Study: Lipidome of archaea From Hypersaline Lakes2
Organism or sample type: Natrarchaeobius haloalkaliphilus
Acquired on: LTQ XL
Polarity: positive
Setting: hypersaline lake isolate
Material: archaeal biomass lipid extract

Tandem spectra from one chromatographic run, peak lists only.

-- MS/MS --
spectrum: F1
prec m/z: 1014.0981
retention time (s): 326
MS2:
233.2519|100
291.2137|89
299.6781|81
349.2140|58
357.6602|82
407.2961|61
444.9491|38
465.2955|56
473.9413|46
502.9202|27
503.7291|28
531.7577|38
560.9134|33
561.5943|32
589.9466|50
619.1099|65
647.8715|41
648.6567|31
674.5231|29
677.0563|31
730.6294|28
732.7318|37
735.1229|45
764.1315|36
788.6063|42
822.0820|30
848.6389|27
1011.9653|52

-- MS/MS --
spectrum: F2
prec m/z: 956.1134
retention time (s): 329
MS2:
233.1519|100
262.0970|30
291.1410|84
349.2696|49
357.6925|64
407.4015|54
415.8749|58
425.3700|29
444.7294|29
465.4802|35
474.0174|57
502.8206|44
503.6743|37
523.2823|30
531.8508|46
532.4769|24
560.9068|33
561.6849|25
589.9174|49
618.8319|23
672.5695|22
677.2027|45
706.1931|45
730.5400|27
734.9036|23
788.5756|28
938.7318|39
953.9428|31

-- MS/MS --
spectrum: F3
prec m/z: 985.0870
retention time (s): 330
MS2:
233.1201|100
262.0622|39
291.1792|71
300.2057|28
349.0663|49
386.9443|53
407.1148|77
415.7193|48
445.0204|49
465.2064|44
473.8816|33
502.8489|41
503.5378|24
532.0753|47
540.5410|25
556.6100|25
561.0856|62
590.1359|41
614.5447|25
619.1296|43
647.8852|37
672.6159|25
677.1956|27
706.1024|29
730.6465|37
764.3743|24
788.8162|27
790.7362|24

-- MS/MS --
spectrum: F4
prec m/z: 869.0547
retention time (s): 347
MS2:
233.0194|100
262.0161|29
270.9318|91
291.0933|74
328.9072|81
349.0745|50
357.1283|37
357.8715|80
386.9456|81
407.2919|56
415.9882|53
445.0206|77
465.2878|45
473.7967|38
502.9398|48
503.5412|33
532.1299|48
561.0964|50
590.1131|57
614.5387|27
619.1368|67
648.5080|27
677.0430|53
706.0441|44
730.6947|31
788.7645|25
831.4553|25
851.4695|31

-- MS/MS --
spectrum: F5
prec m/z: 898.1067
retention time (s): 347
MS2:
233.1800|96
262.2225|29
270.7386|74
291.2373|58
299.7049|100
328.7737|79
349.4120|43
357.6882|98
386.9658|64
407.2563|62
415.6999|42
444.8304|41
465.3187|44
473.9866|74
482.5700|21
502.9929|56
531.9991|48
558.5814|21
561.0605|67
589.8870|32
590.6368|24
614.5769|27
619.0347|59
648.0446|45
672.5068|27
730.5959|29
788.6712|21
860.2536|31

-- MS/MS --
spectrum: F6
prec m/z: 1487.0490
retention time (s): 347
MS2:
347.0885|12
349.2983|62
407.3092|58
425.4637|11
465.2192|58
523.3818|30
581.3262|41
639.3121|38
697.4805|41
698.2773|11
755.3110|32
756.7035|10
773.3713|12
813.3450|39
871.4315|40
872.4601|15
929.5316|37
947.6780|13
987.4119|40
988.4943|16
1045.4733|42
1103.6904|21
1161.5137|35
1219.1882|16
1277.1548|11
1277.8674|11
1469.7682|100
1471.0024|39

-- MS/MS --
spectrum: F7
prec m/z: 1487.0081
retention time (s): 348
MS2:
349.2514|77
350.2731|22
407.3616|90
465.3546|70
523.4199|81
581.3363|74
639.2698|84
697.4636|79
755.3149|77
813.4022|63
814.3351|20
871.4902|68
872.4728|21
929.4753|60
930.5110|36
987.3932|67
988.5133|38
1045.5287|94
1103.0198|40
1103.6461|67
1161.6918|51
1162.6377|28
1219.5004|34
1220.6101|24
1411.9352|20
1469.4009|29
1470.0238|100
1470.9136|54

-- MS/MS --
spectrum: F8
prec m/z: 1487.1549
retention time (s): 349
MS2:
349.0716|57
407.3150|59
465.2572|47
523.0930|50
581.1948|58
639.3433|40
640.2659|19
697.2651|36
698.3540|23
755.4602|45
813.4840|36
814.4707|15
871.2687|57
929.4918|44
987.5039|49
988.5486|15
1045.4858|46
1046.7451|17
1103.3508|26
1104.4047|21
1161.4148|29
1162.8041|24
1219.5652|39
1220.4988|20
1277.5695|12
1335.6984|14
1469.7484|100
1470.7455|42

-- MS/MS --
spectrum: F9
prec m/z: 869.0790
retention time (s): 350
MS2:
175.0461|25
233.1408|100
262.2645|23
270.8028|68
291.1100|57
328.8478|62
349.1683|40
357.7254|56
386.7509|61
407.1774|55
415.9317|57
444.9044|55
465.2327|52
474.0166|46
503.0759|46
523.2432|27
532.0346|57
560.9298|54
589.9391|38
614.5646|21
618.8746|27
619.5215|23
648.1307|39
677.0897|25
772.8077|19
831.1959|44
851.4142|23
852.1002|24

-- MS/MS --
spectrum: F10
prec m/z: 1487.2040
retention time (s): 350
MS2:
349.1589|52
407.3635|52
425.2822|12
465.2708|57
523.5112|41
581.3649|38
639.3624|30
640.6296|12
697.3547|32
755.3924|57
813.5333|50
814.5028|13
871.3540|66
872.5798|24
929.3910|46
930.6116|15
987.4116|61
1045.2561|32
1046.6249|12
1103.4775|46
1104.3892|11
1161.6665|29
1162.6582|13
1219.7106|19
1277.3417|24
1411.7855|14
1469.9349|100
1470.8964|37

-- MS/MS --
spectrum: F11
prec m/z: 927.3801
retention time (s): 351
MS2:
233.1611|100
262.1597|34
291.2815|71
299.7786|67
328.7062|60
349.2035|52
357.8287|72
387.3906|33
407.2645|84
415.7792|54
444.7602|40
473.8279|53
483.3803|28
502.9362|46
532.0323|40
561.0643|70
589.8351|28
590.6143|30
614.4539|26
618.7634|32
619.4352|28
648.0143|46
676.9754|28
706.2272|49
735.0423|37
788.5881|23
889.0161|29
889.8314|39

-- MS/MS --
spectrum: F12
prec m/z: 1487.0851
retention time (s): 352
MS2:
347.2760|12
349.2411|61
407.0775|45
465.2671|53
523.1983|52
581.3551|50
639.4109|41
697.4454|32
755.3328|44
813.3843|49
814.5190|13
871.4862|55
872.5763|17
928.9039|20
929.7004|21
987.5310|45
988.4739|14
1045.3995|40
1046.4315|23
1103.3867|20
1104.0814|16
1161.6239|26
1162.6113|24
1219.6956|25
1277.7609|15
1411.8048|13
1469.9049|100
1470.8815|21

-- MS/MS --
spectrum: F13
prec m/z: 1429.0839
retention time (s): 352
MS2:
291.2169|26
349.2566|47
407.3490|57
465.2663|51
523.0956|47
524.2977|13
581.4034|58
582.4172|12
639.2482|50
696.9211|19
697.5228|34
755.3889|42
813.5798|27
871.4309|25
872.5062|33
929.6239|42
987.7004|29
1005.5049|13
1045.4537|49
1046.5020|20
1063.6265|16
1103.5513|32
1161.2216|16
1219.4567|14
1220.5367|13
1394.8607|14
1411.8176|100
1412.9144|39

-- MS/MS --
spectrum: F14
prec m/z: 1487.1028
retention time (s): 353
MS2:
349.2511|42
406.8375|23
407.4387|38
465.3092|81
523.3932|68
581.2778|50
639.3326|30
697.3859|37
698.3093|23
755.5039|58
812.9907|22
813.5994|59
871.4603|46
889.4999|16
929.4323|43
930.5212|19
987.4263|53
988.5300|20
1045.5957|53
1046.6118|17
1103.6382|31
1104.6910|24
1161.3584|75
1219.5447|30
1336.6917|19
1411.8184|21
1469.8768|100
1470.9017|62

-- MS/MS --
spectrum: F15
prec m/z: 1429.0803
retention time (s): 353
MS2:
291.2661|17
349.1891|31
407.1304|37
465.0681|32
523.2990|46
581.2307|31
639.3225|33
697.2863|34
755.3159|15
756.4401|10
813.4832|40
814.5125|9
831.3716|8
871.3187|37
872.4041|12
929.3545|34
987.3477|30
988.3772|11
1005.6204|8
1045.3938|25
1046.2687|19
1103.4524|25
1104.3674|11
1161.3898|16
1162.5087|13
1219.5745|18
1411.8195|100
1412.9200|39

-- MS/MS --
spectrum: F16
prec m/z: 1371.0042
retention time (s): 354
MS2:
291.2054|18
349.1793|32
407.1050|34
465.2068|28
523.2201|24
581.2343|26
582.1698|9
638.7701|8
639.4730|16
696.8763|7
697.6099|18
755.3850|20
756.4915|8
813.3816|27
814.2964|14
831.5690|8
871.4112|23
872.5112|9
929.3795|30
930.5283|9
987.1091|8
987.7886|14
1045.4757|16
1103.4545|10
1161.4056|12
1219.5627|8
1353.7576|100
1354.8293|44

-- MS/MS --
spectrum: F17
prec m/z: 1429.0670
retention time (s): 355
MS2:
291.3018|16
349.2151|38
405.1887|11
407.3776|30
465.2958|41
523.3246|32
581.4091|30
639.4823|29
697.3020|18
698.4379|8
754.9308|9
755.6005|19
813.2416|41
871.4811|36
872.5934|11
929.3716|26
930.4141|12
987.6165|29
1005.5476|10
1045.4481|22
1046.6731|9
1103.4420|26
1161.3553|16
1162.1405|11
1219.2124|14
1277.5087|11
1411.9512|100
1412.9508|44

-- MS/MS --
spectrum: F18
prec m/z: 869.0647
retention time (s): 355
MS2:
233.1872|100
261.9850|34
291.2057|51
328.7289|73
349.3287|37
386.6894|54
407.2718|44
415.9061|55
445.0696|71
465.4455|49
473.8026|35
474.6770|32
502.8602|44
503.5467|25
531.7363|33
532.5524|34
560.7603|32
590.7337|33
616.6621|24
619.0981|37
648.3157|43
672.5541|31
677.7224|27
730.5543|30
735.0226|27
830.9505|44
831.7454|30
851.5820|23

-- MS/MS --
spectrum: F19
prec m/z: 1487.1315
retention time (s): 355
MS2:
349.1672|51
407.1088|72
465.1732|66
523.1274|53
581.3584|58
582.3070|18
639.2405|57
697.3060|32
698.4612|21
755.1742|50
756.3214|21
813.3535|48
871.4689|48
929.5920|25
930.2883|27
987.5248|69
1045.2701|47
1046.4790|27
1103.3396|38
1104.6147|23
1161.5453|32
1219.6094|22
1278.0182|20
1335.7963|24
1411.6603|20
1412.6488|18
1469.7037|100
1470.7369|71

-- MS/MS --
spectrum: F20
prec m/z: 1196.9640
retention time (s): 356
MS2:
289.1990|3
291.2574|15
349.0191|15
350.1909|5
407.1368|15
408.2511|3
465.1440|15
466.0730|3
483.3783|4
523.0878|10
524.2473|3
581.3123|12
582.2964|3
639.2731|9
640.2762|4
697.3011|11
698.3514|3
715.6810|3
755.2673|10
756.2524|3
813.3007|9
871.6039|5
928.8405|3
929.5849|5
987.3835|3
988.4991|3
1179.5629|100
1180.6930|41

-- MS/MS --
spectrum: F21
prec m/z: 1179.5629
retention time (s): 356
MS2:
288.9950|12
291.1733|89
311.3703|16
347.0141|12
349.2325|40
351.1987|20
407.4296|64
408.4348|16
463.5154|22
465.4551|58
523.1870|100
580.4301|25
581.4392|64
639.3926|73
657.7990|16
697.3982|47
715.5978|41
754.1107|11
755.4796|23
813.0842|32
814.6959|19
831.5361|16
871.2363|47
928.8830|16
987.5136|36
1005.4554|20
1104.4720|21
1161.3456|50

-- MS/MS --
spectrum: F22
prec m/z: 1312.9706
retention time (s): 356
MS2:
291.1778|22
349.2204|26
407.2961|19
408.3224|4
465.2153|22
523.2650|16
581.2761|19
639.2335|17
640.5085|4
697.2576|13
698.2576|6
755.3534|17
813.2897|11
814.3271|4
831.5250|4
871.4442|16
872.4816|5
929.4144|23
930.2806|6
987.2209|15
1045.2899|8
1046.1482|4
1103.3596|7
1161.7928|4
1219.5189|4
1277.8057|5
1295.7469|100
1296.7476|44

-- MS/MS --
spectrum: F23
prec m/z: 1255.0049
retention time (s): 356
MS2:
289.0271|3
291.1685|17
347.1622|3
348.6893|5
349.3028|14
407.3318|19
465.1771|22
523.2850|17
581.3234|16
582.1646|3
639.1143|11
697.3177|16
755.3073|15
756.3828|3
773.6829|3
812.8301|3
813.4869|9
814.5057|5
871.3619|11
929.4017|8
930.4066|6
947.7075|3
987.7708|4
1045.3300|5
1103.6667|3
1219.3921|4
1237.6033|100
1238.7426|46

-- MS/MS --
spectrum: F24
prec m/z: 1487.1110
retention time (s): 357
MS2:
349.1364|42
407.1811|74
465.3055|85
523.3528|66
541.5383|18
581.2392|72
639.2903|38
697.2355|56
755.2673|48
813.3672|81
814.2904|19
870.7847|25
871.5897|69
929.4475|69
986.9071|26
987.6018|41
1045.3088|73
1046.2152|28
1103.3905|44
1161.5294|46
1162.5415|27
1219.4722|18
1220.3943|34
1277.5166|23
1335.7465|18
1411.7794|30
1469.7006|100
1470.7122|65

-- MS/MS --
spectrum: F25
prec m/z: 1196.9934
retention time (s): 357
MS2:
271.1106|3
289.2765|2
291.2227|17
347.0838|4
349.1914|18
407.2548|17
408.3546|3
465.2305|14
523.3647|10
524.3578|3
581.3849|8
582.4281|3
599.4147|2
639.3233|14
640.4227|3
697.4120|7
698.5660|2
755.3758|7
756.3906|2
812.9031|3
813.5530|7
814.5025|4
831.4496|2
871.5854|4
929.3572|4
987.7676|4
1179.6421|100
1180.7709|42

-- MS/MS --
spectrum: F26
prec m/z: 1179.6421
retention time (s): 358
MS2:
289.1247|25
291.1975|33
332.2960|15
347.2006|19
349.1566|30
389.1934|11
392.4817|12
407.2349|65
425.4189|16
465.0692|88
483.6704|19
524.4282|15
541.5380|12
581.0913|73
582.4144|14
583.3965|15
599.7769|16
638.4277|19
639.7172|27
697.4677|32
755.7167|27
813.4810|56
871.6003|15
929.3216|100
1046.6936|12
1104.2820|20
1121.4950|11
1122.4915|29

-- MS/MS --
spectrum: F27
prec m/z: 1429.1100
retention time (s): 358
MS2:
291.2920|26
349.2853|50
407.1407|46
465.3727|36
523.2388|25
581.3138|37
639.2611|29
640.3536|11
697.2549|30
755.4380|22
813.2981|33
814.1971|11
871.3674|36
872.5065|10
929.3590|20
930.6235|12
987.5057|29
988.6433|9
1045.4847|27
1103.4592|28
1161.5498|13
1162.5348|16
1219.9314|11
1237.6484|11
1277.5857|14
1353.8727|10
1411.7367|100
1412.9448|50

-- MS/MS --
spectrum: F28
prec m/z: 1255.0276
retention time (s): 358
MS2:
291.2823|13
347.2185|3
349.2516|18
407.2783|25
465.3633|14
483.4152|4
523.0070|7
523.6724|5
541.4896|4
581.3090|15
599.5204|3
639.5580|11
697.4066|11
698.3105|4
755.4323|12
756.4907|3
773.5206|3
813.3184|10
814.3496|5
871.2729|7
872.4348|7
889.5425|3
929.7016|6
987.2952|4
1045.4885|4
1046.4591|3
1237.6643|100
1238.7726|36

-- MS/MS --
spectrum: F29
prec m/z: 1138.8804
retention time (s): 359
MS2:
233.2313|10
289.1584|3
291.1304|16
347.2473|2
349.1502|18
407.1821|17
408.2275|2
465.3285|12
523.2148|9
581.3055|9
582.2472|3
599.3768|3
639.2614|10
640.3352|3
643.5925|2
661.5035|4
697.2978|11
698.3618|4
755.3246|9
756.4691|3
773.6642|2
813.3497|7
814.2451|3
871.2355|3
929.3354|3
987.0609|3
1121.6531|100
1122.7656|36

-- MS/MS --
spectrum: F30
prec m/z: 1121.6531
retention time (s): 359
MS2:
233.2140|32
291.2755|90
331.6646|10
349.1995|41
351.1226|13
407.3066|70
465.2184|51
482.8016|9
523.3817|50
581.1844|100
582.4673|22
625.9141|11
639.3913|33
643.3909|16
679.2982|9
697.2687|52
715.3098|12
755.6287|20
756.6227|13
773.1341|37
773.7496|21
813.2596|10
814.3730|9
871.6224|32
889.5554|18
929.3492|8
1005.8596|15
1063.9960|28

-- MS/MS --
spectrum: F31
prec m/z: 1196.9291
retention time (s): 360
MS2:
291.1991|15
349.1995|17
407.2862|15
408.3328|4
465.2916|12
466.3136|3
483.3107|3
523.2657|13
581.3030|15
599.4968|3
639.3447|11
640.0928|3
657.3975|4
697.4865|10
698.4785|3
755.2980|10
756.3493|6
813.4034|15
831.5535|3
871.6251|7
872.4127|3
929.5489|9
930.4976|4
987.4849|3
988.4705|3
1122.0072|3
1179.6121|100
1180.5962|34

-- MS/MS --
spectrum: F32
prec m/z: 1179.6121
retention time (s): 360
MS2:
271.1080|30
288.2097|29
289.2936|6
291.3118|30
347.1950|31
348.2033|20
349.2162|58
407.4604|78
464.9129|42
523.2476|67
563.4990|8
565.2426|12
581.1146|51
581.7801|15
697.1385|43
697.8134|50
698.4515|6
735.5757|8
755.2118|100
773.4066|12
813.1125|30
813.7209|46
814.6044|14
841.4999|16
929.4822|19
988.0210|6
1004.9853|23
1045.4843|40

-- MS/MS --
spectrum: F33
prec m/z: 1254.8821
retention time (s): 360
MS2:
291.2386|17
347.3011|3
349.1274|18
407.1729|14
408.2613|3
465.1657|17
523.2055|17
581.3640|12
599.5809|3
639.2828|14
657.6426|4
697.3275|12
698.2455|3
755.2996|16
813.4672|13
871.3784|14
872.4197|4
889.6691|3
929.5173|11
987.3005|12
1005.6965|3
1045.2228|6
1103.5082|3
1162.7352|3
1179.7198|3
1180.8835|3
1237.6714|100
1238.6887|40

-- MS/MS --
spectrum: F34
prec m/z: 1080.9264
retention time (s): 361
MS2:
233.1406|13
289.0779|2
291.1811|13
292.2811|2
349.1749|17
405.1168|2
407.2021|11
408.3417|2
465.2413|13
483.3950|2
523.1915|7
581.2553|10
639.2865|10
640.4138|3
657.3729|2
697.4111|5
698.4258|3
755.3735|7
813.4290|3
871.5258|3
1063.7107|100
1064.6543|37

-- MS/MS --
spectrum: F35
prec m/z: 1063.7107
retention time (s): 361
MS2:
215.1783|9
233.2346|57
291.0994|100
309.2233|9
349.3706|84
350.3187|9
351.2635|10
406.7659|22
407.3795|59
465.1627|76
483.4899|15
523.1824|94
541.4841|21
581.3897|73
599.5820|14
639.3149|82
697.4637|40
698.5680|33
755.3179|23
755.9807|16
813.2709|35
831.3749|13
872.4454|8
929.6934|20
947.6204|11
987.5832|9
1005.5779|39
1006.6948|12

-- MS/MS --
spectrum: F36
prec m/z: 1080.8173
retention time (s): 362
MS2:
231.1964|3
233.0894|12
291.2411|12
292.2337|2
349.1276|17
407.1103|13
408.0190|2
465.2345|14
466.3608|3
523.2551|12
541.4385|2
581.2203|9
582.1452|2
599.5005|3
639.3593|9
657.6049|3
697.2850|8
698.3045|3
755.4833|7
773.6327|2
813.2733|5
814.4291|2
871.3873|4
889.5256|2
929.4605|2
1005.5067|2
1063.6266|100
1064.5897|42

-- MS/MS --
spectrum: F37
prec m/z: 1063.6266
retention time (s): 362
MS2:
231.2018|21
233.1717|100
291.2272|53
347.0306|12
349.1920|96
367.2388|11
406.7549|44
407.4440|18
465.0977|72
483.4727|20
508.1520|16
523.1925|61
581.2878|48
582.1628|16
639.3672|63
696.9743|19
699.1400|9
755.5458|42
773.4429|13
812.3616|21
813.2091|14
831.5888|11
853.2263|8
871.3266|11
889.5242|26
987.6036|24
988.4739|10
1000.9917|18

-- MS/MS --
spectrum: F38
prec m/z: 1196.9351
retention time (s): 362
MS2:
289.1187|4
291.3187|14
349.1469|19
407.1460|23
408.1421|4
464.6595|4
465.2938|14
466.1472|4
523.2339|13
524.3208|3
541.4842|4
580.6916|2
581.3901|12
599.3273|3
639.3309|8
657.5318|3
697.3073|12
755.3482|9
756.4165|4
813.3716|8
814.4459|3
871.5468|9
929.4144|6
987.7772|4
1045.5789|3
1122.2256|3
1179.6857|100
1180.7344|43

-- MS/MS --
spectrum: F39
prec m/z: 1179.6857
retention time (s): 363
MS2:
291.2445|67
332.7965|10
349.3136|44
390.6923|10
401.4310|20
407.2973|62
465.4723|56
483.3022|10
522.5137|31
523.3757|55
541.4736|13
579.2054|11
581.3433|9
599.6585|40
639.5569|100
657.3881|12
697.3931|46
755.5680|39
756.5903|16
773.5672|14
814.2350|30
832.7722|9
871.4116|64
929.7308|51
987.2962|16
988.6797|30
1005.9844|13
1121.8242|33

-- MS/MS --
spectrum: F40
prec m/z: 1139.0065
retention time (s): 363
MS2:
233.2600|9
291.2195|17
348.6616|4
349.2981|16
350.2227|3
407.1865|15
465.2521|13
466.3595|3
483.5023|3
523.3694|11
524.3231|3
541.4329|3
581.3027|14
599.1813|3
639.3876|12
640.3818|4
661.5287|5
697.2776|10
755.4630|8
756.3757|3
813.3516|6
814.2744|3
871.3707|6
872.4756|3
987.5100|4
1103.2065|3
1121.6393|100
1122.6265|47

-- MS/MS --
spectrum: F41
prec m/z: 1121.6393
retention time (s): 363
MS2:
231.2702|19
233.2571|19
291.2783|100
347.0773|15
348.8137|40
367.2967|5
407.0872|44
465.2546|37
466.3344|7
484.0429|5
523.0422|21
524.5083|15
581.2744|78
636.4800|5
639.7249|26
696.3582|6
697.4109|74
715.5491|13
756.4252|13
813.0782|40
813.8976|13
831.7500|9
871.4257|14
929.4788|11
947.9225|32
1005.8688|9
1045.7549|17
1102.8159|15

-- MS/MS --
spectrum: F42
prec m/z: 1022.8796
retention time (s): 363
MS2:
231.1299|2
233.1128|16
289.1365|3
291.1513|17
347.2444|2
349.1234|16
350.2703|3
407.1487|14
408.2270|3
465.2268|11
466.1783|2
483.4517|3
523.2027|10
524.3773|3
541.4443|3
581.3251|8
599.4935|2
639.2933|10
640.4418|2
697.3713|6
715.4482|2
755.3775|5
813.3804|3
871.3144|2
1005.6018|100
1006.5984|45

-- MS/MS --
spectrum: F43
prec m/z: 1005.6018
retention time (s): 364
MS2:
233.2203|64
275.1564|8
289.2687|11
290.7326|9
347.2582|11
349.2150|71
407.1932|55
425.1537|16
465.1677|100
483.5255|14
522.8267|11
523.4290|43
541.4304|22
581.2677|52
599.4192|20
639.4471|36
657.4626|8
697.4940|34
715.5308|25
755.4578|38
773.6878|14
795.5058|9
813.5766|26
814.5381|12
871.2997|30
889.4280|8
929.5362|19
985.4380|8

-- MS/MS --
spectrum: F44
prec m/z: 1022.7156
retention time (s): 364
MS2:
231.1112|3
233.2250|17
271.3279|2
291.1267|16
292.1683|2
349.0820|16
350.1144|3
367.4301|2
407.0698|15
408.1312|2
465.1996|11
466.4420|2
483.5582|2
522.7202|3
523.3295|11
541.3736|3
581.3262|8
599.5981|3
639.2466|8
640.2266|2
696.6501|2
697.3800|4
755.2800|5
756.2952|2
813.2454|3
1005.5801|100
1006.6938|41

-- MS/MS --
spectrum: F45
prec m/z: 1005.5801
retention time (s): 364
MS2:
233.1580|52
288.9477|18
291.1515|100
333.3747|13
349.2076|64
405.3380|13
407.3016|87
465.0750|55
483.2237|15
523.3087|59
541.3580|7
581.3010|46
599.6377|13
638.6705|18
639.5347|46
657.5916|14
697.4573|58
715.4767|14
755.2626|30
755.9185|17
773.4296|13
774.4415|9
813.6408|7
831.2564|7
871.9063|15
947.5544|12
967.8237|9
986.8172|6

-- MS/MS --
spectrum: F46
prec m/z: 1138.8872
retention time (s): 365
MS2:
233.1863|11
291.1763|16
349.2556|16
350.1920|3
407.1475|14
408.2753|4
465.2209|13
466.3726|3
523.1479|14
581.1812|14
582.2381|4
599.5980|3
639.3261|9
640.2083|3
643.5374|3
657.6570|3
661.4964|5
662.5842|4
697.2470|10
698.4397|3
715.5580|3
755.3190|7
813.4867|3
871.3615|6
987.5122|4
1121.6202|100
1122.7766|42
1136.0029|4

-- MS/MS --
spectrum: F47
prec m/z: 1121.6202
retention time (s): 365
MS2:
233.2562|58
233.8955|8
271.1329|8
291.1165|72
347.2839|7
349.1128|41
367.4501|15
389.1221|7
405.3395|12
407.2226|100
409.3185|8
425.4389|20
462.6841|7
465.2845|73
523.2921|42
580.9411|17
581.6465|21
599.9761|8
625.2867|9
639.6355|36
643.6077|32
755.0243|17
798.7164|14
831.4904|8
871.7271|28
889.5744|19
948.1210|11
1120.1011|30

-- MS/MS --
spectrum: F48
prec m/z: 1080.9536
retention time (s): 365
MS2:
233.1583|14
291.2535|18
349.3038|14
350.2273|2
407.1532|14
408.2386|2
425.4734|2
465.1970|13
466.3136|4
523.2589|13
524.2364|4
541.6058|2
581.2236|11
582.3748|3
599.5139|3
639.3957|8
657.5347|3
697.2596|10
755.2807|5
773.5338|2
813.4634|4
871.3614|2
1005.7054|2
1045.5872|2
1063.6311|100
1064.7399|46

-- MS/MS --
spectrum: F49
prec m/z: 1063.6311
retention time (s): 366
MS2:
233.1429|58
289.0384|24
291.2822|43
346.9857|11
349.2655|46
367.4527|13
407.2830|100
425.4080|22
464.6668|10
465.3162|89
466.2212|17
483.0820|16
523.2491|77
581.2358|45
599.5589|14
639.4260|74
657.4137|27
697.2020|44
698.5252|15
755.3623|39
756.2527|19
773.3961|11
813.4828|18
871.3396|38
929.9382|15
947.9236|30
1006.0330|21
1045.4338|12

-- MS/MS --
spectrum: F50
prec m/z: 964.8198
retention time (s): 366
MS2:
231.0934|3
233.1013|17
271.1292|2
289.1971|2
291.1455|14
349.1548|15
407.1168|12
408.2764|2
425.3699|2
465.2078|9
466.2746|2
523.1703|10
524.2706|3
541.4229|2
581.2730|9
599.5259|3
638.8113|2
639.4453|4
657.6381|2
697.4610|4
755.4821|3
947.5286|100
948.5080|36

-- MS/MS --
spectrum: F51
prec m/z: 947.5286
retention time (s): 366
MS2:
231.1165|9
233.2058|100
288.7139|9
291.2147|80
292.2215|8
293.2826|6
347.1507|4
349.2474|66
407.2553|88
425.4596|13
465.3848|69
523.3172|45
524.3467|13
541.4453|11
581.2573|46
582.3489|12
619.9648|6
639.3121|27
640.3445|8
657.3312|14
697.4073|21
715.6813|8
755.2201|13
813.0511|5
813.7510|7
871.3576|14
889.6333|16
929.6041|12
